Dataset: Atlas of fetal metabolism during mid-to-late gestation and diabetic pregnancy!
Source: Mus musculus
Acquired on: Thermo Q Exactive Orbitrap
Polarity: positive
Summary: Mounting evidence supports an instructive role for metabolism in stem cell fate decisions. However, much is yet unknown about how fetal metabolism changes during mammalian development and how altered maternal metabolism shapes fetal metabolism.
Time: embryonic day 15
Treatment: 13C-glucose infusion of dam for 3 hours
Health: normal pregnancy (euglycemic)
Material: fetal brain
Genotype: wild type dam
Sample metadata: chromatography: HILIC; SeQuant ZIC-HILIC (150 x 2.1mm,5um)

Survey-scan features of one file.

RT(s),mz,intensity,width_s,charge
1035,200.2003,4.4e3,135,-
1039,359.9203,8.9e3,194,-
1039,245.0188,5.7e3,181,-
1039,100.0393,4.9e3,63,-
1039,136.9457,4.2e3,28,-
1039,91.0540,3.9e3,83,-
1042,219.9819,3.5e4,216,-
1042,212.0138,3.4e4,21,-
1042,212.1246,3.1e4,38,-
1042,374.9014,2.6e4,213,1
1042,199.9951,1.4e4,187,-
1042,212.1194,8.4e3,90,-
1042,261.9446,6.5e3,265,-
1042,223.9852,6.3e3,237,-
1042,400.8820,5.7e3,202,-
1042,104.0592,4.9e3,32,-
1042,156.1377,4.9e3,118,-
1042,220.9184,4.6e3,52,-
1042,134.0443,4.5e3,46,-
1042,161.0914,4.5e3,56,-
1042,314.0477,4.2e3,28,-
1046,212.0579,4.2e4,25,1
1046,418.8910,2.4e4,213,-
1046,173.1278,9.7e3,370,-
1046,536.8601,5.4e3,104,-
1046,299.9548,5.2e3,59,-
1049,340.9140,2.2e4,142,-
1049,438.8381,6.6e3,202,-
1049,195.9764,4.9e3,39,-
1053,422.8628,1.3e4,86,-
1053,278.9266,6.9e3,49,-
1053,321.9112,6.4e3,107,-
1053,244.9322,5.0e3,56,-
1053,229.1984,4.8e3,28,-
1056,212.0618,5.9e4,70,-
1056,195.9820,2.9e4,163,-
1056,262.9369,1.2e4,59,-
1056,215.9725,1.0e4,166,-
1056,458.8835,7.5e3,49,-
1056,356.0040,7.3e3,282,-
1056,139.0288,6.4e3,83,-
1056,161.9981,6.0e3,216,-
1056,242.9086,4.7e3,32,-
1056,115.0945,4.2e3,18,-
1060,162.9284,3.7e4,230,-
1060,296.9245,3.0e4,156,-
1060,212.1740,2.8e4,45,-
1060,212.0523,1.5e4,59,-
1060,196.9661,1.1e4,187,-
1060,384.9034,9.3e3,70,-
1060,140.9585,5.6e3,195,-
1060,186.0447,4.5e3,42,-
1063,120.9720,4.9e4,296,1
1063,126.0522,1.5e4,118,-
1063,178.9679,1.0e4,121,-
1063,222.9454,8.1e3,198,-
1063,200.9499,4.9e3,39,-
1063,266.9134,4.8e3,39,-
1063,187.1321,4.8e3,49,-
1063,84.0446,4.8e3,56,-
1063,238.8973,4.6e3,28,-
1063,180.9033,4.5e3,39,-
1063,258.9274,4.4e3,42,-
1063,284.8657,4.3e3,25,-
1067,212.1289,4.9e4,42,-
1067,203.9549,3.6e4,285,-
1067,212.1792,2.5e4,14,-
1067,136.9493,2.1e4,131,-
1067,166.9742,1.3e4,107,-
1067,218.8945,9.0e3,205,-
1067,198.9610,8.7e3,52,-
1067,240.9175,5.0e3,35,-
1070,202.9208,8.4e4,52,-
1070,256.0577,3.8e4,340,-
1070,218.9476,3.3e4,53,-
1070,362.8958,2.1e4,49,-
1070,406.8854,1.7e4,42,-
1070,340.0395,1.3e4,52,-
1070,524.8546,1.0e4,35,-
1070,298.9205,8.0e3,80,-
1070,462.8558,7.7e3,49,-
1070,260.9107,7.7e3,52,-
1070,215.0754,7.0e3,302,-
1070,146.9250,6.8e3,24,-
1070,188.0264,6.0e3,28,-
1070,118.1201,5.8e3,42,-
1074,186.9433,9.0e4,53,1
1074,268.8919,5.3e4,38,-
1074,164.9294,3.8e4,53,-
1074,296.0499,1.8e4,52,-
1074,284.9188,1.1e4,31,-
1074,528.8266,9.7e3,35,-
1074,306.9268,9.6e3,49,-
1074,204.9218,7.9e3,39,-
1074,264.9323,7.8e3,42,-
1074,384.8779,7.6e3,28,-
1074,168.0431,7.1e3,208,-
1074,280.9099,7.1e3,35,-
1074,490.8677,6.3e3,28,-
1074,167.0462,5.6e3,152,-
